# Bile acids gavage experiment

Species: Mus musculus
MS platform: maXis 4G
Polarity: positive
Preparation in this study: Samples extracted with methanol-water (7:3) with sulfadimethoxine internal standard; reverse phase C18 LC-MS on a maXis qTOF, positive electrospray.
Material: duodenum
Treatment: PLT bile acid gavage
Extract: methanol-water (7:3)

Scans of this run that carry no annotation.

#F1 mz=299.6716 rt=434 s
mz: [104.1120, 112.9950, 167.0245, 184.0753, 190.9629, 210.9711, 216.9786, 228.9780, 240.1009, 246.9874]
intensity: [40, 10, 14, 100, 27, 14, 20, 39, 9, 11]

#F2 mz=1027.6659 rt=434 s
mz: [104.1108, 184.0737, 487.2847, 524.3700, 525.3758, 546.3514, 547.3535, 548.2924, 548.3540]
intensity: [9, 7, 6, 25, 5, 100, 38, 6, 5]

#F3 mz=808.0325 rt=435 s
mz: [104.1115, 184.0760, 487.2778, 488.2812, 524.3695, 525.3729, 546.3514, 547.3553, 548.3564, 805.5272]
intensity: [38, 14, 8, 4, 47, 16, 100, 29, 6, 4]

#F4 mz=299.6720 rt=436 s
mz: [86.1024, 104.1119, 125.0052, 136.9367, 149.0158, 184.0739, 190.9623, 210.9702, 216.9809, 228.9784]
intensity: [13, 31, 13, 11, 13, 100, 21, 19, 15, 20]

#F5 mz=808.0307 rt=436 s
mz: [104.1115, 184.0740, 487.2790, 506.3504, 524.3704, 525.3694, 546.3501, 547.3539, 548.3554, 805.5268]
intensity: [30, 14, 4, 3, 57, 18, 100, 30, 5, 3]

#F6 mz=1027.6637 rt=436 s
mz: [104.1117, 487.2855, 488.2733, 504.3051, 524.3686, 525.3678, 546.3497, 547.3536, 548.2913, 548.3503]
intensity: [21, 9, 4, 11, 50, 10, 100, 42, 10, 5]

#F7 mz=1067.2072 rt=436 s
mz: [104.1117, 524.3684, 525.3716, 526.3745, 546.3519, 547.3553, 548.3499]
intensity: [8, 56, 14, 5, 100, 20, 3]

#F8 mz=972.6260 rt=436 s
mz: [104.1128, 508.3419, 524.3659, 525.3739, 526.3104, 526.3730, 527.3110, 546.3503, 547.3566, 559.2963]
intensity: [13, 6, 100, 28, 34, 12, 7, 43, 9, 6]

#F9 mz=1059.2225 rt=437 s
mz: [104.1099, 482.3234, 524.3721, 525.3689, 526.3726, 530.3145, 546.3509, 547.3541, 548.3013, 1047.7506]
intensity: [30, 8, 100, 41, 12, 14, 95, 39, 11, 10]

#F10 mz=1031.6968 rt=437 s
mz: [104.1105, 367.3221, 504.3045, 508.3355, 524.3699, 525.3732, 526.3754, 546.3514, 547.3582, 548.2937]
intensity: [27, 10, 16, 32, 100, 48, 10, 74, 31, 15]

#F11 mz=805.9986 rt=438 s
mz: [104.1113, 184.0742, 341.3042, 421.2734, 487.2841, 524.3704, 525.3624, 526.3085, 546.3504, 547.3516]
intensity: [27, 19, 5, 5, 5, 100, 15, 8, 76, 18]

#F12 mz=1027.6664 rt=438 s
mz: [104.1092, 184.0758, 341.2959, 504.3044, 524.3648, 525.3698, 546.3525, 547.3605, 548.2858, 548.3644]
intensity: [28, 8, 7, 32, 58, 46, 100, 25, 15, 8]

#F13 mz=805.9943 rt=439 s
mz: [104.1124, 184.0729, 341.3015, 508.3092, 524.3705, 525.3695, 526.3151, 526.3728, 546.3526, 547.3509]
intensity: [25, 32, 10, 7, 100, 19, 12, 8, 46, 19]

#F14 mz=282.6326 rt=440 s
mz: [104.1125, 125.0034, 136.9317, 154.9445, 172.9547, 184.0750, 190.9628, 216.9835, 228.9812, 246.9899]
intensity: [26, 15, 24, 20, 43, 65, 100, 15, 29, 13]

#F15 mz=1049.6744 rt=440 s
mz: [104.1120, 341.3027, 342.3059, 421.2696, 508.3023, 524.3693, 525.3726, 526.3130, 526.3735, 527.3174]
intensity: [7, 15, 8, 6, 11, 100, 33, 47, 6, 10]

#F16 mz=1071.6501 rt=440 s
mz: [104.1104, 524.3711, 526.3154, 546.3495, 547.3646, 548.2960, 548.3581, 549.2983, 550.3922, 1069.7273]
intensity: [11, 25, 10, 93, 30, 100, 12, 18, 32, 8]

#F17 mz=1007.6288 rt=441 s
mz: [341.3015, 342.3117, 464.3154, 482.3233, 483.3257, 524.3694, 525.3690, 526.3170, 546.3530, 548.2933]
intensity: [23, 11, 21, 100, 12, 87, 27, 16, 20, 11]

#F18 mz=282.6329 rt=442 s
mz: [104.1104, 136.9355, 154.9451, 172.9522, 184.0758, 190.9636, 210.9713, 216.9762, 228.9798, 246.9888]
intensity: [20, 19, 19, 22, 22, 100, 10, 16, 31, 21]

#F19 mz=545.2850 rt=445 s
mz: [104.1104, 146.9832, 184.0750, 207.9986, 341.3043, 443.2523, 461.2621, 487.2778, 488.2776, 534.2539]
intensity: [55, 8, 15, 32, 28, 17, 59, 100, 22, 9]

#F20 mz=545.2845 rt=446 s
mz: [104.1106, 207.9987, 341.3043, 443.2507, 461.2621, 477.2309, 487.2770, 488.2795, 524.3663, 534.2448]
intensity: [46, 27, 29, 12, 51, 9, 100, 18, 9, 10]

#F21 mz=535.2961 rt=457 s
mz: [104.1103, 125.0023, 135.0096, 176.9907, 184.0738, 194.9811, 195.0086, 264.9598, 341.3014, 520.3913]
intensity: [13, 6, 11, 7, 100, 5, 13, 5, 11, 6]

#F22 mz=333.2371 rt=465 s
mz: [81.0742, 91.0585, 92.0618, 132.0047, 141.9907, 149.0247, 240.2671, 241.2736, 242.2768]
intensity: [5, 100, 9, 5, 4, 5, 42, 9, 4]

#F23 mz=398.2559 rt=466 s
mz: [119.0905, 121.1046, 131.0048, 149.0179, 167.0206, 171.1212, 175.1470, 185.1329, 189.1699, 203.1761]
intensity: [100, 83, 93, 85, 74, 75, 74, 65, 97, 68]

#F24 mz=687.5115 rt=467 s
mz: [333.2382, 334.2417, 335.2479, 377.2624, 378.2634, 381.2374]
intensity: [100, 19, 4, 38, 8, 4]

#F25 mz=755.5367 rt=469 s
mz: [146.9833, 184.0739, 377.2652, 378.2640, 381.2366, 401.2639, 402.2697, 403.2730]
intensity: [5, 29, 15, 4, 26, 100, 22, 4]

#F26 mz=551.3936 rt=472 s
mz: [184.0757, 263.2370, 337.2030, 337.2755, 338.2098, 374.2566, 374.7558, 375.2593, 393.2275, 461.2605]
intensity: [22, 14, 70, 17, 17, 100, 60, 24, 17, 22]

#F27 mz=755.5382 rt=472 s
mz: [146.9855, 184.0746, 339.2228, 377.2660, 378.2661, 401.2645, 402.2675, 403.2736, 478.3295]
intensity: [3, 37, 2, 33, 9, 100, 28, 5, 3]

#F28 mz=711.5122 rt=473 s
mz: [263.2380, 357.2391, 358.2422, 359.2455, 377.2647, 378.2687, 401.2624, 478.3294]
intensity: [4, 100, 24, 3, 13, 3, 3, 2]

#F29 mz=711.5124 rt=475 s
mz: [333.2350, 335.1473, 353.1911, 357.1689, 357.2380, 358.2408, 360.2520, 377.2659, 378.2677, 401.2682]
intensity: [4, 3, 3, 5, 100, 22, 3, 16, 5, 13]

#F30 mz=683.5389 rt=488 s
mz: [151.0755, 174.0283, 181.0838, 300.9353, 331.2216, 353.0117, 353.2246, 353.2628, 354.2697, 609.4968]
intensity: [6, 6, 5, 5, 12, 5, 12, 100, 7, 5]

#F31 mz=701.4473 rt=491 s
mz: [184.0741, 185.0760, 373.2095, 374.2121, 375.2134]
intensity: [42, 2, 100, 20, 4]

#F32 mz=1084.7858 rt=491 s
mz: [146.9798, 427.2307, 697.4361, 697.4755, 756.4097, 756.5493, 757.4873, 757.5507, 758.5573, 759.5558]
intensity: [3, 4, 6, 4, 3, 100, 3, 39, 12, 4]

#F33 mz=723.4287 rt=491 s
mz: [123.0482, 184.0742, 205.1264, 367.1967, 373.2103, 374.2149, 375.2094, 394.2914, 395.2905]
intensity: [3, 23, 2, 8, 100, 28, 2, 9, 4]

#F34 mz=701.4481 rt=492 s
mz: [184.0742, 185.0784, 368.1971, 373.2092, 374.2121, 375.2135]
intensity: [54, 2, 2, 100, 19, 2]

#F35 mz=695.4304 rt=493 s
mz: [89.0673, 166.0917, 181.0858, 184.0684, 361.2752, 363.1656, 363.2807, 367.1931, 368.1957, 385.2076]
intensity: [3, 3, 2, 3, 3, 3, 12, 100, 19, 6]

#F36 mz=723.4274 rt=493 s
mz: [147.0995, 184.0746, 185.0764, 373.2110, 374.2119, 375.2137, 391.2790, 394.2848, 395.2987, 666.4921]
intensity: [3, 49, 4, 100, 10, 4, 4, 15, 3, 4]

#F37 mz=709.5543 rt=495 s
mz: [351.2299, 353.2638, 354.2681, 355.2710, 377.2662, 378.2637, 379.2791, 380.2820, 381.2845]
intensity: [3, 100, 22, 3, 7, 2, 91, 17, 3]

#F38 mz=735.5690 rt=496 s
mz: [184.0733, 185.0760, 379.2775, 380.2807, 381.2839]
intensity: [100, 7, 64, 16, 2]

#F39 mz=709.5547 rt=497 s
mz: [184.0748, 349.2086, 350.2064, 351.2325, 353.2623, 354.2641, 355.2671, 379.2777, 380.2796, 381.2825]
intensity: [3, 4, 3, 3, 100, 19, 4, 73, 18, 4]

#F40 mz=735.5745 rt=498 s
mz: [184.0733, 185.0768, 377.2622, 379.2769, 380.2806, 381.2850]
intensity: [100, 7, 4, 90, 20, 3]

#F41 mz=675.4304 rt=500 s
mz: [184.0761, 267.1188, 343.1937, 349.2083, 350.2136, 351.2227, 363.1497, 367.1891, 373.2086, 374.2099]
intensity: [7, 8, 5, 100, 17, 5, 6, 9, 54, 8]

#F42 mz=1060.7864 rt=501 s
mz: [325.2084, 349.2094, 350.2148, 421.1894, 697.4727, 756.5499, 757.5551, 758.5580, 780.5387, 782.5640]
intensity: [11, 100, 21, 6, 13, 80, 38, 10, 7, 28]

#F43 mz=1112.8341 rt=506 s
mz: [576.3184, 754.5499, 756.5451, 757.5500, 758.5609, 780.5622, 781.6151, 782.5580, 783.5648, 807.5542]
intensity: [5, 6, 100, 37, 16, 12, 5, 15, 7, 8]

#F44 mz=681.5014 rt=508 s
mz: [132.9904, 135.0044, 147.1017, 184.0736, 209.1206, 238.1133, 325.2117, 326.2121, 339.2204, 478.3259]
intensity: [7, 7, 7, 14, 6, 7, 100, 26, 11, 7]

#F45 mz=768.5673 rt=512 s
mz: [89.0671, 146.9835, 164.0117, 184.0753, 185.0742, 201.1668, 379.2792, 418.2444, 627.5397, 709.5002]
intensity: [6, 22, 20, 100, 11, 6, 7, 8, 8, 13]

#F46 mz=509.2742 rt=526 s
mz: [162.1346, 177.0816, 209.1130, 256.2587, 277.1956, 377.2461, 453.2148, 454.2170, 465.2317, 509.2770]
intensity: [4, 4, 4, 7, 4, 7, 10, 5, 5, 100]

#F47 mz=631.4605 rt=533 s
mz: [99.0541, 101.0649, 103.0173, 193.0848, 193.1984, 325.2152, 327.2244, 328.2202, 462.3443, 629.4323]
intensity: [6, 7, 7, 12, 8, 8, 100, 17, 7, 10]

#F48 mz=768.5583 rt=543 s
mz: [120.9744, 146.9836, 184.0747, 341.2997, 342.3065, 601.4923, 627.5403, 628.5353, 709.5117, 721.4794]
intensity: [8, 20, 100, 18, 7, 7, 15, 9, 7, 7]

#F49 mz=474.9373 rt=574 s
mz: [135.0078, 249.0650, 305.1302, 361.1942, 362.1925, 417.2505, 418.2415, 473.2807, 473.3173, 473.3805]
intensity: [16, 7, 10, 100, 22, 17, 9, 7, 8, 9]

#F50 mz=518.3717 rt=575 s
mz: [135.0055, 249.0667, 305.1241, 306.1246, 361.1887, 362.1969, 417.2494, 418.2562, 473.3078, 474.3252]
intensity: [5, 15, 30, 4, 100, 16, 23, 9, 12, 5]

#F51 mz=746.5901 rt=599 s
mz: [135.0058, 184.0734, 200.1429, 270.9767, 385.2657, 449.2499, 550.7958, 603.5324, 605.5402, 606.5471]
intensity: [9, 100, 5, 17, 9, 7, 6, 10, 14, 7]

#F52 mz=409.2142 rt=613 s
mz: [90.9805, 135.0048, 136.0096, 179.0696, 181.0840, 193.0798, 223.0924, 237.1086, 251.0421, 407.2408]
intensity: [7, 100, 7, 11, 9, 5, 6, 13, 6, 7]

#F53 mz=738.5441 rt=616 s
mz: [125.0033, 184.0740, 185.0783, 186.0744, 233.1989, 270.9475, 326.9064, 396.9170, 673.6457, 738.5475]
intensity: [6, 100, 13, 5, 5, 5, 5, 5, 5, 85]

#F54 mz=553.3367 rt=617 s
mz: [142.9399, 298.3425, 351.1252, 385.1531, 441.2122, 442.2215, 497.2737, 498.2747, 550.6208, 551.6285]
intensity: [10, 7, 6, 7, 21, 8, 98, 38, 100, 35]

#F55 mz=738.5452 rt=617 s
mz: [86.1044, 184.0739, 185.0726, 186.0711, 233.1881, 369.3495, 391.2383, 672.6204, 673.6109, 738.5441]
intensity: [8, 100, 13, 7, 6, 6, 7, 5, 7, 78]

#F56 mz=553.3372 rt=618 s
mz: [142.9411, 197.1132, 287.0880, 298.3473, 441.2178, 497.2746, 498.2015, 498.2836, 550.6266, 551.6287]
intensity: [12, 7, 9, 8, 15, 54, 9, 18, 100, 92]

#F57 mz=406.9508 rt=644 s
mz: [135.0066, 177.0906, 179.0700, 237.1224, 251.1321, 291.1628, 337.1699, 339.1599, 405.2147, 405.2920]
intensity: [100, 7, 15, 7, 7, 8, 7, 7, 8, 7]

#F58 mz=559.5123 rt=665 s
mz: [158.9693, 176.0731, 185.0466, 191.0650, 226.9447, 241.0094, 264.2629, 273.1198, 293.1718, 559.5146]
intensity: [8, 10, 8, 7, 9, 7, 15, 7, 7, 100]

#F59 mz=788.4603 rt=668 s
mz: [123.0456, 158.9691, 164.0840, 184.0728, 185.0759, 226.9508, 270.9699, 336.9185, 584.5048, 786.6048]
intensity: [6, 8, 5, 100, 14, 19, 4, 6, 7, 7]

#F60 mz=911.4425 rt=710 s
mz: [113.0655, 158.9684, 162.0506, 226.9516, 239.0925, 294.8989, 294.9405, 639.4843, 640.5177, 909.7190]
intensity: [6, 13, 5, 100, 5, 5, 21, 11, 5, 6]

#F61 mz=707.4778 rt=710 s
mz: [184.0742, 270.9822, 337.2693, 551.3251, 552.3483, 607.3932, 639.4942, 640.4993, 641.5070, 663.4577]
intensity: [7, 7, 6, 6, 9, 10, 100, 50, 11, 7]

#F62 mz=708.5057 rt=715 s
mz: [495.2131, 495.2652, 496.2675, 551.3239, 552.3348, 607.3920, 608.3957, 639.4993, 663.4505, 664.4504]
intensity: [16, 66, 24, 100, 39, 85, 80, 33, 57, 25]

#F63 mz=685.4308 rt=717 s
mz: [685.4352]
intensity: [100]

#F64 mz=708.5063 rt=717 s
mz: [495.2677, 496.2693, 551.3292, 552.3329, 607.3903, 608.3942, 639.5007, 663.4548, 664.4569, 665.4611]
intensity: [56, 19, 85, 35, 100, 34, 11, 60, 31, 12]

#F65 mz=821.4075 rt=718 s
mz: [135.0080, 203.1681, 216.9216, 226.9507, 251.1297, 270.9704, 379.1732, 685.4330, 686.4412, 756.5669]
intensity: [14, 7, 8, 8, 7, 7, 7, 100, 41, 11]

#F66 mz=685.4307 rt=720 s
mz: [685.4353]
intensity: [100]

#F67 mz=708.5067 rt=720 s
mz: [495.2646, 496.2710, 551.3270, 552.3326, 607.3912, 608.3918, 609.3967, 663.4551, 664.4543, 665.4559]
intensity: [65, 21, 100, 31, 87, 40, 12, 59, 33, 9]

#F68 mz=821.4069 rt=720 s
mz: [123.0500, 156.1428, 162.9987, 294.9782, 685.3571, 685.4335, 686.4399, 687.4312, 756.5642, 757.5639]
intensity: [6, 14, 7, 5, 12, 100, 51, 8, 5, 6]

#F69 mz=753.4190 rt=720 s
mz: [111.1198, 146.9841, 195.0949, 551.3281, 573.4794, 663.4592, 685.4328, 686.4457, 687.4437, 711.3761]
intensity: [6, 15, 7, 12, 7, 9, 100, 43, 9, 7]

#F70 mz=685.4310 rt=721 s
mz: [685.4348]
intensity: [100]

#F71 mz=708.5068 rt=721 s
mz: [495.2644, 496.2671, 551.3287, 552.3318, 553.3300, 607.3910, 608.3938, 663.4539, 664.4567, 665.4578]
intensity: [63, 15, 97, 32, 7, 100, 44, 70, 42, 8]

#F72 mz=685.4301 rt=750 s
mz: [121.0665, 135.0070, 175.0354, 193.0851, 253.1384, 281.1368, 319.2221, 615.4855, 683.6293, 685.4338]
intensity: [3, 4, 4, 4, 3, 3, 9, 6, 4, 100]

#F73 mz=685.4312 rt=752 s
mz: [123.0409, 181.0856, 204.1497, 226.9492, 231.0575, 319.2252, 345.2320, 615.4854, 683.4213, 685.4344]
intensity: [3, 3, 3, 3, 4, 7, 3, 5, 4, 100]

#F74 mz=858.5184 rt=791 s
mz: [146.9845, 207.9983, 218.9233, 279.1175, 283.0182, 284.0180, 673.5196, 771.5020, 856.5701, 858.5156]
intensity: [10, 100, 7, 7, 25, 8, 22, 11, 8, 17]

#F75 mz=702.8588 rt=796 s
mz: [146.9897, 158.9644, 184.0767, 200.9499, 226.9514, 227.9581, 294.9372, 305.8918, 362.9249, 430.9011]
intensity: [4, 22, 7, 6, 100, 6, 10, 3, 25, 8]

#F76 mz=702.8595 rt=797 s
mz: [158.9662, 184.0720, 226.9505, 228.9556, 294.9366, 362.9286, 430.9128]
intensity: [13, 5, 100, 3, 3, 15, 7]

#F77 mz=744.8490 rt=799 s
mz: [158.9664, 184.0736, 200.9522, 201.9572, 226.9522, 268.9322, 270.9857, 336.9241, 404.9173, 472.9003]
intensity: [9, 28, 100, 8, 21, 6, 4, 48, 20, 15]

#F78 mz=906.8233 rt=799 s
mz: [90.9819, 226.9512, 283.0178, 294.9322, 362.9234, 430.9099, 498.8939, 566.8332, 566.8995, 757.5656]
intensity: [13, 100, 11, 9, 44, 36, 23, 9, 14, 8]

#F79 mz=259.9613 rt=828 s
mz: [182.9158, 188.9758, 198.9305, 200.9254, 202.9178, 218.9395, 234.9452, 236.9471, 252.9490, 254.9571]
intensity: [17, 8, 12, 25, 10, 17, 29, 38, 20, 100]

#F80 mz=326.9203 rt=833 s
mz: [226.8939, 227.8837, 237.8796, 245.8518, 263.9034, 264.9032, 270.9547, 281.9156, 281.9463, 302.8972]
intensity: [13, 17, 16, 7, 100, 7, 9, 16, 6, 6]
